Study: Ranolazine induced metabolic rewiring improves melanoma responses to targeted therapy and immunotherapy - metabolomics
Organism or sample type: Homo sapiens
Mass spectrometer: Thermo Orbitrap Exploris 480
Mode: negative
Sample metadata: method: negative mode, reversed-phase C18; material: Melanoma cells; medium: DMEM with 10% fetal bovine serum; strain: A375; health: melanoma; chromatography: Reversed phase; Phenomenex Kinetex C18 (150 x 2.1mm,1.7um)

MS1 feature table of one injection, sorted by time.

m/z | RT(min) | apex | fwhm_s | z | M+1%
297.280 | 2.26 | 6.7e4 | 2 | - | -
867.519 | 2.27 | 5.2e5 | 3 | - | -
887.566 | 2.27 | 5.2e5 | 5 | 1 | 46
687.579 | 2.27 | 4.3e5 | 9 | - | -
862.554 | 2.27 | 2.2e5 | 4 | - | -
284.268 | 2.27 | 2.1e5 | 23 | - | -
597.368 | 2.27 | 2.1e5 | 11 | - | -
507.191 | 2.27 | 2.0e5 | 1 | - | -
779.472 | 2.27 | 1.9e5 | 1 | - | -
615.360 | 2.27 | 1.9e5 | 1 | - | -
383.280 | 2.27 | 1.9e5 | 2 | - | -
843.519 | 2.27 | 1.9e5 | 4 | - | -
535.413 | 2.27 | 1.8e5 | 5 | - | -
472.257 | 2.27 | 1.7e5 | 6 | - | -
537.311 | 2.27 | 1.6e5 | 1 | - | -
762.538 | 2.27 | 1.6e5 | 5 | - | -
341.233 | 2.27 | 1.6e5 | 5 | - | -
785.670 | 2.27 | 1.3e5 | 2 | - | -
671.466 | 2.27 | 1.1e5 | 6 | - | -
913.581 | 2.27 | 1.0e5 | 16 | - | -
878.584 | 2.27 | 1.0e5 | 5 | - | -
488.066 | 2.27 | 9.5e4 | 2 | - | -
659.466 | 2.27 | 8.0e4 | 3 | - | -
343.249 | 2.27 | 7.1e4 | 2 | - | -
677.892 | 2.27 | 6.1e4 | 2 | - | -
227.400 | 2.27 | 5.6e5 | 5 | - | -
761.954 | 2.27 | 3.0e5 | 13 | 1 | 59
420.153 | 2.27 | 1.2e5 | 4 | - | -
409.262 | 2.27 | 8.4e4 | 10 | - | -
747.500 | 2.27 | 7.8e4 | 8 | - | -
875.565 | 2.27 | 5.9e4 | 2 | - | -
136.893 | 2.27 | 5.5e4 | 10 | - | -
287.223 | 2.28 | 2.7e5 | 2 | - | -
281.249 | 2.28 | 1.1e5 | 17 | - | -
417.286 | 2.28 | 1.0e5 | 4 | - | -
748.440 | 2.28 | 7.9e4 | 2 | - | -
674.485 | 2.28 | 6.8e4 | 2 | - | -
231.087 | 2.28 | 6.2e4 | 5 | - | -
760.946 | 2.28 | 1.5e5 | 8 | 2 | 89
393.312 | 2.28 | 6.4e4 | 2 | - | -
327.254 | 2.29 | 3.8e5 | 1 | - | -
500.278 | 2.29 | 3.7e5 | 3 | - | -
805.486 | 2.29 | 3.0e5 | 2 | - | -
527.253 | 2.29 | 1.7e5 | 12 | - | -
446.242 | 2.29 | 1.7e5 | 15 | - | -
594.376 | 2.29 | 1.7e5 | 15 | - | -
676.889 | 2.29 | 1.1e5 | 5 | - | -
911.565 | 2.29 | 9.8e4 | 6 | - | -
700.394 | 2.29 | 9.0e4 | 4 | - | -
719.908 | 2.29 | 7.1e4 | 5 | - | -
229.144 | 2.29 | 7.0e4 | 2 | - | -
327.218 | 2.29 | 6.2e4 | 2 | - | -
535.274 | 2.29 | 5.9e4 | 2 | - | -
84.502 | 2.29 | 5.9e4 | 4 | - | -
844.522 | 2.29 | 1.5e5 | 3 | - | -
677.449 | 2.29 | 1.2e5 | 4 | - | -
342.173 | 2.29 | 1.1e5 | 3 | - | -
838.551 | 2.29 | 1.9e5 | 9 | - | -
134.047 | 2.29 | 7.4e4 | 6 | - | -
137.941 | 2.29 | 6.9e4 | 4 | - | -
317.124 | 2.29 | 5.9e4 | 3 | - | -
186.114 | 2.29 | 5.8e4 | 3 | - | -
467.276 | 2.29 | 5.4e4 | 2 | - | -
221.155 | 2.30 | 3.9e5 | 2 | - | -
855.503 | 2.30 | 2.8e5 | 4 | 1 | 65
613.033 | 2.30 | 1.6e5 | 2 | - | -
97.328 | 2.30 | 1.6e5 | 1 | - | -
241.181 | 2.30 | 1.5e5 | 1 | - | -
551.363 | 2.30 | 1.2e5 | 15 | - | -
417.171 | 2.30 | 1.0e5 | 4 | - | -
599.017 | 2.30 | 9.4e4 | 2 | - | -
563.249 | 2.30 | 7.9e4 | 6 | - | -
266.151 | 2.30 | 7.5e4 | 2 | - | -
521.219 | 2.30 | 6.2e4 | 1 | - | -
369.301 | 2.30 | 6.0e4 | 1 | - | -
126.905 | 2.30 | 5.6e4 | 2 | - | -
227.401 | 2.30 | 3.8e5 | 4 | - | -
447.360 | 2.30 | 3.3e5 | 4 | - | -
399.275 | 2.30 | 2.3e5 | 2 | - | -
805.505 | 2.30 | 2.2e5 | 1 | 1 | 37
469.293 | 2.30 | 1.6e5 | 8 | - | -
481.302 | 2.30 | 9.1e4 | 19 | - | -
339.254 | 2.30 | 7.9e4 | 2 | - | -
465.317 | 2.30 | 6.4e4 | 4 | - | -
418.271 | 2.30 | 5.9e4 | 5 | - | -
468.235 | 2.30 | 5.5e4 | 2 | - | -
158.082 | 2.30 | 5.3e4 | 2 | - | -
389.292 | 2.31 | 6.1e5 | 6 | - | -
389.296 | 2.31 | 2.5e5 | 4 | - | -
869.529 | 2.31 | 1.4e5 | 5 | - | -
501.282 | 2.31 | 1.1e5 | 4 | - | -
424.310 | 2.31 | 1.0e5 | 5 | - | -
340.240 | 2.31 | 6.0e4 | 3 | - | -
401.141 | 2.31 | 1.1e5 | 21 | - | -
84.009 | 2.31 | 7.9e4 | 2 | - | -
586.532 | 2.31 | 6.5e4 | 2 | - | -
535.403 | 2.32 | 2.3e5 | 5 | - | -
408.269 | 2.32 | 2.2e5 | 15 | - | -
197.155 | 2.32 | 9.7e4 | 4 | - | -
378.301 | 2.32 | 8.7e4 | 9 | - | -
